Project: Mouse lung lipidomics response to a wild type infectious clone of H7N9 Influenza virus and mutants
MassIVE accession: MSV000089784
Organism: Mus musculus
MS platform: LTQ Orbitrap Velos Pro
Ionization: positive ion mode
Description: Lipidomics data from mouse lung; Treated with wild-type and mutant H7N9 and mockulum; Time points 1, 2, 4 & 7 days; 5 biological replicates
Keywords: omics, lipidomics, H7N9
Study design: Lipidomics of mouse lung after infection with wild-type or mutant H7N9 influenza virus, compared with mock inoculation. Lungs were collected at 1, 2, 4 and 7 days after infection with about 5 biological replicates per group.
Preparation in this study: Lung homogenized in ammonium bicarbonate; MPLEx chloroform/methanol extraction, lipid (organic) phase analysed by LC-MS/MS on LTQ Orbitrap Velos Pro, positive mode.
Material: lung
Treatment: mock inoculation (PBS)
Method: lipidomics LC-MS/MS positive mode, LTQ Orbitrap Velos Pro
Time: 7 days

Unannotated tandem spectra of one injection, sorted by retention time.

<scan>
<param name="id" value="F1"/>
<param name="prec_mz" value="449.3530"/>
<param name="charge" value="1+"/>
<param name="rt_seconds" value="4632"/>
<mz>433.136 432.480 431.373 413.384 404.281 403.333 391.256 389.425 349.293 319.368 309.188 308.191 307.258 291.131 290.165 289.187 150.061 148.952 143.133 142.098 141.065 85.106</mz>
<rel>11 15 69 9 4 6 10 16 4 4 32 34 7 95 100 27 4 7 17 69 81 30</rel>
</scan>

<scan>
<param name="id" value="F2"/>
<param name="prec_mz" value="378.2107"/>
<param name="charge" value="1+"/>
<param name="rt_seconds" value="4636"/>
<mz>362.303 361.230 360.324 359.371 343.236 342.362 333.185 321.313 320.270 319.210 318.279 315.277 248.253 157.175 141.019 140.118 123.145 113.130 101.108 100.133 99.091 97.043</mz>
<rel>6 50 100 24 17 10 8 7 12 8 13 10 6 7 7 6 11 7 10 16 16 8</rel>
</scan>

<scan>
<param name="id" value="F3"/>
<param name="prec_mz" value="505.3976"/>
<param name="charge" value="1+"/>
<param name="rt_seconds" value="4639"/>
<mz>497.127 488.475 487.521 486.823 469.429 460.330 459.470 448.015 447.298 445.278 417.410 391.182 387.325 377.422 375.442 373.670 365.108 299.262 283.143 269.252 251.178 239.178</mz>
<rel>5 31 100 14 10 18 5 7 34 24 8 5 5 5 5 7 5 8 7 5 11 5</rel>
</scan>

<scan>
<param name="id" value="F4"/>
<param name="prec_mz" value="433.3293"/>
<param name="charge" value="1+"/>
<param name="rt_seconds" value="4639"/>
<mz>416.335 415.399 387.436 375.303 345.134 322.953 321.861 320.969 318.977 307.189 293.155 289.093 275.138 273.955 210.989 208.960 167.098 148.963 141.081 127.050 99.076 85.099</mz>
<rel>10 24 3 4 3 29 3 38 6 28 28 100 95 3 5 3 2 25 67 64 18 32</rel>
</scan>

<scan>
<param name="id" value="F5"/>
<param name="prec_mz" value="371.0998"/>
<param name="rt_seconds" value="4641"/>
<mz>355.069 329.006 310.996 285.008 268.949 266.998 195.035 192.897 159.014 116.968</mz>
<rel>7 4 6 21 8 3 100 3 3 30</rel>
</scan>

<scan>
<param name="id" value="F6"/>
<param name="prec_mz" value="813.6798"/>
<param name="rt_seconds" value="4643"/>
<mz>796.792 795.770 794.921 754.753 753.626 628.579 627.853 183.968</mz>
<rel>4 38 6 3 4 18 2 100</rel>
</scan>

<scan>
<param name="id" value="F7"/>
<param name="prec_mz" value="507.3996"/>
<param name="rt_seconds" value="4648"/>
<mz>499.052 490.363 489.424 488.534 471.433 463.309 462.333 461.286 450.090 449.406 448.491 447.431 446.529 433.362 431.248 419.191 377.298 305.232 252.898 225.129</mz>
<rel>3 8 66 7 8 3 100 17 10 10 9 13 2 5 2 5 3 2 3 3</rel>
</scan>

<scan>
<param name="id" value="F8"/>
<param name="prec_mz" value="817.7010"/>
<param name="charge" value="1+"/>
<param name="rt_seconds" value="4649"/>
<mz>800.865 799.813 799.090 782.761 781.860 760.521 759.545 757.711 756.907 740.759 729.624 632.622 186.055 185.004 184.006</mz>
<rel>13 48 20 2 6 2 4 5 2 2 3 6 5 16 100</rel>
</scan>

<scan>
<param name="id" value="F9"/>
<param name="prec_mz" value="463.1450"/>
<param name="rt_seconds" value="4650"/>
<mz>446.946 446.099 445.345 444.381 427.355 417.438 405.286 403.200 375.312 333.286 309.228 305.224 304.210 291.232 290.157 155.168 151.020 141.061 100.133 99.113</mz>
<rel>4 100 36 11 4 3 6 7 3 3 2 3 3 3 3 3 3 4 3 2</rel>
</scan>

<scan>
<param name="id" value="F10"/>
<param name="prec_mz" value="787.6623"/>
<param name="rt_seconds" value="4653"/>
<mz>770.782 769.701 755.736 751.790 750.824 744.089 729.554 728.740 727.767 726.961 725.826 713.727 711.804 699.708 657.624 655.443 625.568 540.448 485.417 185.168 184.027</mz>
<rel>6 57 2 5 2 4 5 3 8 3 3 3 3 3 5 2 2 2 2 2 100</rel>
</scan>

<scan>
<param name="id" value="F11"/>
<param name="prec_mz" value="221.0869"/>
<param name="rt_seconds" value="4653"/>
<mz>221.087 179.040 161.030 136.994 132.999 118.983 116.968 104.968 102.952 90.952</mz>
<rel>100 14 43 2 4 57 5 7 2 1</rel>
</scan>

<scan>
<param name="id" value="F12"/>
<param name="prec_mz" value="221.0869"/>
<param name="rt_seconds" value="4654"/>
<mz>204.179 203.110 185.086 180.165 179.125 177.183 175.124 163.955 163.080 162.146 161.028 155.078 149.059 147.143 145.131 137.133 125.165 118.994 95.090</mz>
<rel>6 100 4 5 17 3 21 3 10 3 42 2 5 5 3 4 5 10 2</rel>
</scan>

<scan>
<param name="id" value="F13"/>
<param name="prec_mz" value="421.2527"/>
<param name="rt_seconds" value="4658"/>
<mz>404.299 403.331 385.334 379.322 375.375 363.197 361.255 347.307 323.286 321.307 309.234 305.348 295.247 281.235 277.178 276.192 267.335 239.098 227.108 183.040 154.922 127.122</mz>
<rel>12 100 7 5 6 8 17 5 4 5 4 4 8 4 10 4 4 5 5 4 7 4</rel>
</scan>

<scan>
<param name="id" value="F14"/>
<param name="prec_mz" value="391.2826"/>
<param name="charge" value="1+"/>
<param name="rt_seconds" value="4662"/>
<mz>374.160 373.323 333.202 279.130 261.027 233.162 167.014 148.974 113.082</mz>
<rel>3 15 2 98 22 2 22 100 34</rel>
</scan>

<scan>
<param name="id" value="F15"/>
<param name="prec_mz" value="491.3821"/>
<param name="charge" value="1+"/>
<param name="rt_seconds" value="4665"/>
<mz>482.989 474.328 473.377 472.375 455.218 449.851 448.250 446.369 445.513 435.198 434.252 433.232 431.456 429.377 417.353 403.249 392.277 391.428 379.240 375.452 255.146 194.971</mz>
<rel>11 17 100 8 11 4 3 9 6 9 4 17 14 5 5 9 15 7 4 3 5 4</rel>
</scan>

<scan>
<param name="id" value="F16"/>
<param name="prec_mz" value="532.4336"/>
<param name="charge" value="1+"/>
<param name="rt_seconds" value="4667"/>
<mz>523.760 516.915 516.250 515.341 514.380 497.353 496.459 490.401 488.492 475.444 474.309 472.266 469.452 458.538 433.397 431.271 403.360 402.382 381.375 345.170 265.131 142.093</mz>
<rel>4 4 5 100 58 9 10 5 3 5 9 6 4 4 44 4 3 5 4 4 4 4</rel>
</scan>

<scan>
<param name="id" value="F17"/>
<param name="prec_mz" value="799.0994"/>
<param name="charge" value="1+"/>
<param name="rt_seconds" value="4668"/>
<mz>780.905 738.202 702.733 678.334 593.586 527.083 473.009 429.062 427.058 377.444 354.439 345.117 314.922 233.008 185.076 184.072 168.024 146.982 111.981 100.112</mz>
<rel>7 7 7 8 9 6 8 62 12 7 7 6 21 7 11 100 6 8 7 20</rel>
</scan>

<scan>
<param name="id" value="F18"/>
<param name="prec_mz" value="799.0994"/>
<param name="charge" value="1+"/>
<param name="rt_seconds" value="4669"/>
<mz>782.993 781.803 780.735 763.407 756.625 742.945 741.551 740.658 739.653 738.633 711.280 699.710 669.515 657.749 605.151 555.370 547.283 524.569 429.077 426.983 411.140 184.056</mz>
<rel>13 100 47 19 11 10 19 40 80 14 8 8 12 20 19 8 11 10 19 8 11 27</rel>
</scan>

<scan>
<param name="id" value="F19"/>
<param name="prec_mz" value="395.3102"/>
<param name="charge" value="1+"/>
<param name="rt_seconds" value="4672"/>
<mz>378.229 377.289 359.356 351.375 349.393 337.300 335.295 321.231 319.005 307.268 251.291 193.165 191.109 179.148 165.092 151.095 137.089 125.083 123.040 111.153 109.140 95.093</mz>
<rel>12 100 23 6 12 12 16 5 4 4 4 9 5 6 5 8 5 7 7 5 6 4</rel>
</scan>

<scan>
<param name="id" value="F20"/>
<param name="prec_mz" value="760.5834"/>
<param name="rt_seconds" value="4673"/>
<mz>743.682 742.750 741.833 716.210 702.559 700.703 619.646 520.195 506.214 505.102 504.208 503.374 431.175 430.033 429.143 392.328 341.061 283.032 282.076 281.066 184.842 183.943</mz>
<rel>12 31 5 2 4 8 5 2 3 22 5 6 6 5 5 3 5 10 6 10 3 100</rel>
</scan>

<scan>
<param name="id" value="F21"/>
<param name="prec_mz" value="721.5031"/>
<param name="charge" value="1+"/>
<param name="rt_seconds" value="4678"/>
<mz>719.828 661.452 632.057 573.752 517.258 454.557 301.373 278.928 260.126 253.997 252.260 195.035 185.077 184.072 100.112 95.086</mz>
<rel>4 4 4 4 3 3 3 4 4 4 3 3 14 100 9 5</rel>
</scan>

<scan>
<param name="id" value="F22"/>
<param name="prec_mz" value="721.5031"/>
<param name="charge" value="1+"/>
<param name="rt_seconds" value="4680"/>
<mz>704.474 703.611 691.967 685.666 676.785 663.689 661.566 647.518 645.153 633.442 627.464 623.671 622.711 591.632 589.589 587.455 575.441 533.408 527.458 513.431 185.011 184.047</mz>
<rel>16 100 11 17 9 19 37 13 13 8 19 14 8 8 10 9 17 10 10 9 9 28</rel>
</scan>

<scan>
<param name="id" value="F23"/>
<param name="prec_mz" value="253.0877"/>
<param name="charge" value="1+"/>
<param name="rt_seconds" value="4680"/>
<mz>235.166 217.158 211.153 211.030 195.101 195.035 193.157 193.019 179.067 168.983 150.973 149.132 132.962 126.937 123.116 123.080 121.101 116.967 109.101 108.926 100.112 95.085</mz>
<rel>3 3 2 17 3 9 2 2 2 100 5 3 21 14 3 3 2 9 4 65 6 3</rel>
</scan>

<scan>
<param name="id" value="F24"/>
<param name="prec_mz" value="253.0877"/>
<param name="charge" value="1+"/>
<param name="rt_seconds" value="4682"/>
<mz>236.071 235.125 225.184 217.177 211.804 210.959 210.090 207.146 197.164 195.002 193.019 189.152 179.131 175.134 168.984 141.096 137.113 100.113</mz>
<rel>4 65 3 14 3 100 5 6 3 23 19 2 4 3 9 3 4 2</rel>
</scan>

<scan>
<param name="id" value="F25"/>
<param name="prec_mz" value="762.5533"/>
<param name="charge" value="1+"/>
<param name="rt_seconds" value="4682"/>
<mz>663.453 607.388 551.326 495.263 185.076 184.072 124.999 100.112</mz>
<rel>3 11 15 7 3 98 3 100</rel>
</scan>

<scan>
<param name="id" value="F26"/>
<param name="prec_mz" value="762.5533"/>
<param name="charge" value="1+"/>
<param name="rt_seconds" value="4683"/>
<mz>745.727 744.706 702.561 664.429 663.499 607.397 577.670 184.015</mz>
<rel>2 9 2 2 100 10 3 21</rel>
</scan>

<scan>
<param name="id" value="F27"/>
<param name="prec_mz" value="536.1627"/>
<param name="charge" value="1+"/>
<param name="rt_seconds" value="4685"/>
<mz>503.105 476.869 417.856 415.035 359.027 355.068 344.975 341.017 326.964 299.061 281.050 239.094 225.042 223.063 221.083 167.055 149.044 147.065 100.112</mz>
<rel>2 5 5 49 15 2 23 10 6 100 73 6 4 11 12 13 58 4 9</rel>
</scan>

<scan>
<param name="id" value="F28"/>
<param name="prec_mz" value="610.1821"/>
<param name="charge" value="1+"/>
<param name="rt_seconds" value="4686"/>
<mz>418.993 415.036 400.983 355.068 344.975 339.038 326.963 311.293 299.060 285.008 283.262 281.050 268.976 266.997 239.094 225.041 221.083 167.055 149.044 147.065 100.112 95.085</mz>
<rel>15 8 26 96 14 3 5 3 45 100 22 31 4 15 26 5 56 9 46 4 9 2</rel>
</scan>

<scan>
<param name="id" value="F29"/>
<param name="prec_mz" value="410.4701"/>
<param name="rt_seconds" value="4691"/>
<mz>393.336 392.338 375.340 374.366 369.169 366.378 365.370 364.356 354.391 352.228 351.405 350.262 349.309 336.300 311.256 298.271 280.219 237.192 216.979 164.187 123.048 100.110</mz>
<rel>42 100 7 7 8 5 11 9 4 10 9 25 4 6 4 4 7 4 38 4 6 9</rel>
</scan>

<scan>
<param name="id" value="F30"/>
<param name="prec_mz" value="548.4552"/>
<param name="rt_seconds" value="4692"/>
<mz>531.448 530.514 529.708 513.397 512.448 503.541 502.589 492.451 491.477 490.391 489.499 488.523 475.486 473.034 465.511 460.530 449.437 448.401 418.452 306.220 305.219 221.176</mz>
<rel>55 100 11 9 7 6 8 5 6 17 5 14 11 8 5 6 38 16 13 11 9 5</rel>
</scan>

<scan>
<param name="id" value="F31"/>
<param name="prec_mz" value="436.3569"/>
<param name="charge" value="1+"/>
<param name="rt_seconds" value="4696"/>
<mz>419.339 418.371 417.440 401.262 391.311 389.853 378.323 377.207 376.291 337.382 324.946 324.017 323.100 100.110</mz>
<rel>7 24 3 3 100 3 4 2 4 2 3 3 5 51</rel>
</scan>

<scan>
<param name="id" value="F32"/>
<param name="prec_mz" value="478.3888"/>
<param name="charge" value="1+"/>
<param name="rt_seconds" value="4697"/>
<mz>461.350 460.332 434.179 433.286 420.245 418.227 379.246</mz>
<rel>11 26 2 100 3 6 2</rel>
</scan>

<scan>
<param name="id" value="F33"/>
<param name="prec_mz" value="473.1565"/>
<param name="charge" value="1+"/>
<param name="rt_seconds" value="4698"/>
<mz>445.088 417.217 371.022 361.155 305.799 305.091 267.119 237.082 195.035 181.080 134.976 123.081 116.968 104.957 103.075 100.111</mz>
<rel>2 11 2 10 2 2 4 42 100 2 3 3 18 2 19 4</rel>
</scan>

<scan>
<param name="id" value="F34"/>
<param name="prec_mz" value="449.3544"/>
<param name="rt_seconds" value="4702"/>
<mz>433.239 432.398 431.379 430.406 413.328 403.448 391.328 389.387 361.339 309.188 308.136 307.167 291.138 290.192 289.243 149.959 149.137 143.189 142.078 141.048 100.105 99.076</mz>
<rel>19 9 91 5 7 7 11 15 6 38 23 9 91 100 29 9 6 12 53 70 15 19</rel>
</scan>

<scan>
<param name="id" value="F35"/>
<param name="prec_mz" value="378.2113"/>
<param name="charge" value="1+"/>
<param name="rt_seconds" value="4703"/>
<mz>361.237 360.264 359.254 343.149 336.264 335.257 333.341 320.200 319.152 318.212 262.152 201.156 195.118 157.087 123.029 115.072 113.027 111.121 109.062 100.138 99.047 97.109</mz>
<rel>57 100 18 20 9 11 11 21 12 20 8 7 9 7 9 10 12 8 8 13 15 16</rel>
</scan>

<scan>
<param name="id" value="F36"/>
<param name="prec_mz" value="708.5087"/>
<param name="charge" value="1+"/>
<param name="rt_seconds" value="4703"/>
<mz>622.816 607.389 551.326 514.887 495.264 448.803 439.202 185.075 184.072 100.112</mz>
<rel>3 11 53 5 100 4 22 2 12 6</rel>
</scan>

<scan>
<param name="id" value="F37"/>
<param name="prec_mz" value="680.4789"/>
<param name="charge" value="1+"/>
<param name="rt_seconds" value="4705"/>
<mz>663.456 662.596 661.887 645.658 644.692 635.682 627.286 624.450 623.399 622.449 621.409 620.387 617.626 606.426 604.479 599.618 595.512 581.605 568.412 563.682 490.299 487.088</mz>
<rel>23 100 19 7 9 4 6 23 3 7 3 8 6 3 6 3 3 3 5 5 3 3</rel>
</scan>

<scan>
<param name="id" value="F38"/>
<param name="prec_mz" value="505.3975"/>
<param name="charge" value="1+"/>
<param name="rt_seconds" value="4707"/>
<mz>496.661 489.154 488.242 487.464 486.757 470.353 460.346 459.519 448.236 447.134 445.438 417.449 408.386 406.333 401.358 379.295 377.373 367.228 285.211 269.167 137.057 123.127</mz>
<rel>17 10 27 100 23 8 22 11 12 44 21 12 12 16 9 7 10 7 7 9 10 7</rel>
</scan>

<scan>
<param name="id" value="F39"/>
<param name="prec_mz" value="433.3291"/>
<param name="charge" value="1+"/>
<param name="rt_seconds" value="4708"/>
<mz>416.347 415.355 397.361 375.308 373.324 345.168 322.925 321.999 320.882 318.954 307.144 293.110 289.069 275.049 210.881 208.904 167.106 148.945 141.047 127.064 99.042</mz>
<rel>8 20 3 5 4 3 29 3 40 7 24 27 92 100 5 3 2 21 68 59 18</rel>
</scan>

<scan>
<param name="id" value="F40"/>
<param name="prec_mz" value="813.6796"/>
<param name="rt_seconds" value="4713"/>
<mz>796.725 795.776 794.894 755.625 754.645 753.656 628.542 627.671 183.962</mz>
<rel>2 40 7 3 4 5 19 2 100</rel>
</scan>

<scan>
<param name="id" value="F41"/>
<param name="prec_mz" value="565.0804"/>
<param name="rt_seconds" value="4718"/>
<mz>548.532 547.503 546.502 529.530 528.703 520.515 519.616 507.348 505.419 504.584 503.488 502.542 493.421 491.479 477.525 476.427 465.438 461.400 435.357 403.324 371.037 281.256</mz>
<rel>15 73 40 7 8 6 9 16 18 8 5 5 6 6 5 8 8 7 8 9 100 10</rel>
</scan>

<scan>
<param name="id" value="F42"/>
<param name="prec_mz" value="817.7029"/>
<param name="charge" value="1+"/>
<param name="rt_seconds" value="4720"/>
<mz>800.840 799.801 799.021 781.799 774.710 759.770 758.964 757.871 755.717 743.921 729.621 717.837 700.004 687.754 676.654 657.747 632.743 631.739 559.530 186.115 185.052 184.002</mz>
<rel>6 50 11 6 5 4 6 7 2 2 3 2 2 3 4 2 4 4 3 4 16 100</rel>
</scan>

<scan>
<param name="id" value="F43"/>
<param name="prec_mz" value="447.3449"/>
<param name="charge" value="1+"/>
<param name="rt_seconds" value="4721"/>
<mz>430.981 307.138 289.092 148.947 141.040 99.040 85.083</mz>
<rel>4 31 100 6 66 15 16</rel>
</scan>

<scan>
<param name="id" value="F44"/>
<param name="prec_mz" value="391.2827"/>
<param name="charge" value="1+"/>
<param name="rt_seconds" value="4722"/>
<mz>374.256 373.317 279.104 261.048 166.988 148.953 113.084 71.077</mz>
<rel>2 12 100 20 24 100 31 14</rel>
</scan>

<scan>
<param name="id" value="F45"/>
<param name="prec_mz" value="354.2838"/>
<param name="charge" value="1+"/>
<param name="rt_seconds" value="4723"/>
<mz>337.199 336.374 175.034 103.038</mz>
<rel>32 8 73 100</rel>
</scan>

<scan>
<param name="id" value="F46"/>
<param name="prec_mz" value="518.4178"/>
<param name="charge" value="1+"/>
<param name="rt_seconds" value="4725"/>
<mz>509.291 501.419 500.467 499.549 483.282 476.414 473.306 462.398 460.445 459.221 458.462 456.372 455.344 444.411 419.406 418.744 391.305 388.373 387.224 327.135 195.030 123.098</mz>
<rel>9 67 100 27 17 11 43 8 26 16 9 9 10 13 68 11 7 14 8 7 12 9</rel>
</scan>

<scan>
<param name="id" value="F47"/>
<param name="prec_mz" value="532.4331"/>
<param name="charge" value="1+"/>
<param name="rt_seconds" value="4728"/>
<mz>515.350 514.330 497.358 496.538 487.366 475.437 474.224 472.468 469.373 458.281 456.382 455.377 444.385 433.289 413.778 402.252 326.045 311.255 307.222 195.060 142.100 123.069</mz>
<rel>100 58 6 3 6 6 15 9 3 3 5 4 3 44 4 5 4 4 3 3 3 4</rel>
</scan>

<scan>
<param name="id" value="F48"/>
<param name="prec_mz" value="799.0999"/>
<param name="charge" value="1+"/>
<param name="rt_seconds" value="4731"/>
<mz>781.721 780.672 763.790 756.668 755.552 740.744 739.612 738.028 725.592 699.617 669.475 659.504 658.629 657.672 653.505 605.251 547.337 525.484 481.400 429.139 411.146 183.917</mz>
<rel>63 50 11 12 16 35 100 13 5 6 8 6 6 24 5 18 8 5 6 9 8 23</rel>
</scan>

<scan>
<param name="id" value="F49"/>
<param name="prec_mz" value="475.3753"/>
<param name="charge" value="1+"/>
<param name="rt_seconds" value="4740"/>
<mz>458.386 457.444 439.491 419.234 417.318 415.381 387.332 363.195 335.306 321.278 317.090 307.206 303.089 289.264 239.149 238.145 237.092 169.146 155.176 148.968 141.117 113.054</mz>
<rel>9 56 8 100 12 10 7 16 8 7 11 10 17 28 8 11 8 8 11 7 14 7</rel>
</scan>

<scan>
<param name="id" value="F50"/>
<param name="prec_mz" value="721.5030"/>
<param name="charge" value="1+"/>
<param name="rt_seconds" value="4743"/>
<mz>670.636 668.961 658.329 601.388 573.025 556.490 555.685 539.804 475.784 276.805 252.024 250.741 185.076 184.072 174.857 153.024 145.819 100.112 96.043</mz>
<rel>3 3 3 3 4 4 3 3 4 3 3 3 12 100 3 3 4 9 3</rel>
</scan>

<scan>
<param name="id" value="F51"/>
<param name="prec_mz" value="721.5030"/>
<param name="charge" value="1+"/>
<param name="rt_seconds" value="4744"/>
<mz>704.628 703.768 703.086 685.623 677.602 676.776 665.545 664.385 663.592 662.733 661.455 633.487 597.593 580.659 578.602 575.428 537.392 533.484 531.333 487.544 184.996 183.998</mz>
<rel>21 100 45 24 13 21 14 13 28 13 91 20 12 19 12 26 13 14 12 13 16 50</rel>
</scan>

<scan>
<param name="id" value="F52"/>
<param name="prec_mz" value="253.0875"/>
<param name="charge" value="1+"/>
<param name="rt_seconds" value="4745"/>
<mz>235.165 217.157 211.153 211.030 195.100 195.035 193.122 179.067 177.126 168.983 150.973 150.955 149.132 132.962 126.937 123.116 123.080 116.968 109.101 108.926 100.112 95.085</mz>
<rel>4 3 3 17 3 9 2 3 4 100 5 3 3 22 13 2 3 10 5 69 8 3</rel>
</scan>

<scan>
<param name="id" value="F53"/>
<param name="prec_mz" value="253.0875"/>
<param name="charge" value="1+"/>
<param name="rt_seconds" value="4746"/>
<mz>236.265 235.173 217.135 211.951 211.014 210.220 207.195 197.192 195.085 193.021 189.121 177.168 175.063 169.070 165.201 151.088 137.066</mz>
<rel>5 55 13 2 100 5 8 3 25 15 3 3 2 7 2 3 3</rel>
</scan>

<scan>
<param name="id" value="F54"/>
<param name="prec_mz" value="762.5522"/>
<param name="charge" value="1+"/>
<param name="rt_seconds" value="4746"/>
<mz>607.388 551.326 495.264 439.201 185.076 184.072 124.999 100.112</mz>
<rel>2 11 19 3 4 100 4 74</rel>
</scan>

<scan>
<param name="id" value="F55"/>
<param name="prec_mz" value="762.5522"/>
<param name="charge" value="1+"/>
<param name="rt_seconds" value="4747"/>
<mz>745.674 744.764 702.712 664.304 663.477 607.501 577.633 183.991</mz>
<rel>3 7 2 2 100 8 4 24</rel>
</scan>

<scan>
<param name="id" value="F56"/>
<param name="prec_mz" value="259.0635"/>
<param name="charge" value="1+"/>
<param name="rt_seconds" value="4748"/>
<mz>242.131 241.190 231.154 229.184 227.181 217.074 216.036 213.132 211.116 201.067 199.089 187.124 185.166 180.978 175.094 171.040 157.083 155.105 152.096 146.975 145.151 121.053</mz>
<rel>35 100 5 8 15 49 12 18 6 24 28 11 14 6 13 5 6 5 7 5 6 10</rel>
</scan>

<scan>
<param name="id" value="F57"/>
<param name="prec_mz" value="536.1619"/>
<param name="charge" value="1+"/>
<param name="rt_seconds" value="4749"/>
<mz>476.869 417.855 415.035 359.027 355.067 344.975 341.016 326.964 320.917 299.061 281.050 239.094 225.042 223.062 221.083 167.054 149.044 147.065 100.112</mz>
<rel>8 7 45 13 3 19 10 6 2 100 74 6 4 11 13 11 54 3 7</rel>
</scan>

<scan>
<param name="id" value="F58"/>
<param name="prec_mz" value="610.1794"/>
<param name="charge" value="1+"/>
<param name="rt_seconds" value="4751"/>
<mz>418.993 415.034 400.982 355.068 344.974 311.294 299.060 285.008 283.262 281.050 266.998 239.094 221.083 167.054 149.044 100.112</mz>
<rel>7 8 11 100 5 2 19 32 9 15 4 13 30 4 18 5</rel>
</scan>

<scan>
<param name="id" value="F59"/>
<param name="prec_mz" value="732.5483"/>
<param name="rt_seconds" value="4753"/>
<mz>715.651 714.822 714.067 697.708 696.808 688.674 675.374 674.565 672.670 634.564 615.689 602.543 591.669 184.924 184.011</mz>
<rel>14 23 6 4 3 2 2 4 5 3 4 2 7 3 100</rel>
</scan>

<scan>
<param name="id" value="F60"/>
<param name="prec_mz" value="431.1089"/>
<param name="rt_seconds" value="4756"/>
<mz>414.340 413.268 412.348 396.203 386.386 373.292 371.129 367.359 361.226 342.997 342.041 341.036 321.911 320.903 319.834 318.892 311.262 307.226 237.026 210.954 208.989 197.099</mz>
<rel>5 25 5 3 3 3 6 3 3 37 10 6 4 100 3 52 4 4 52 4 16 3</rel>
</scan>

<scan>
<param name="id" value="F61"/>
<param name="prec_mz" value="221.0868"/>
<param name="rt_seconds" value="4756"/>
<mz>221.087 179.041 161.030 160.926 136.994 132.999 118.983 116.968 104.968 102.952 90.952</mz>
<rel>100 11 37 2 1 3 49 4 5 2 1</rel>
</scan>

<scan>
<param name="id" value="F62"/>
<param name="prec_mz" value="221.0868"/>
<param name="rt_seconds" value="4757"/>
<mz>204.108 203.109 193.162 185.096 180.137 179.096 178.144 177.153 175.182 165.091 164.174 162.006 161.007 151.164 149.141 139.164 137.129 133.140 127.020 123.085 119.049 113.067</mz>
<rel>5 100 9 5 3 6 6 8 16 13 3 5 35 5 3 3 8 9 3 5 10 4</rel>
</scan>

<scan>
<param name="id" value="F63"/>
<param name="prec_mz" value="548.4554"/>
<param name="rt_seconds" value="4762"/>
<mz>531.465 530.404 513.435 512.558 505.836 504.461 503.407 493.578 491.172 490.432 489.778 488.424 485.381 475.475 461.316 449.338 448.398 446.810 445.325 418.299 306.131 305.184</mz>
<rel>53 100 7 13 7 5 12 6 6 11 12 16 6 10 6 43 8 6 5 10 16 9</rel>
</scan>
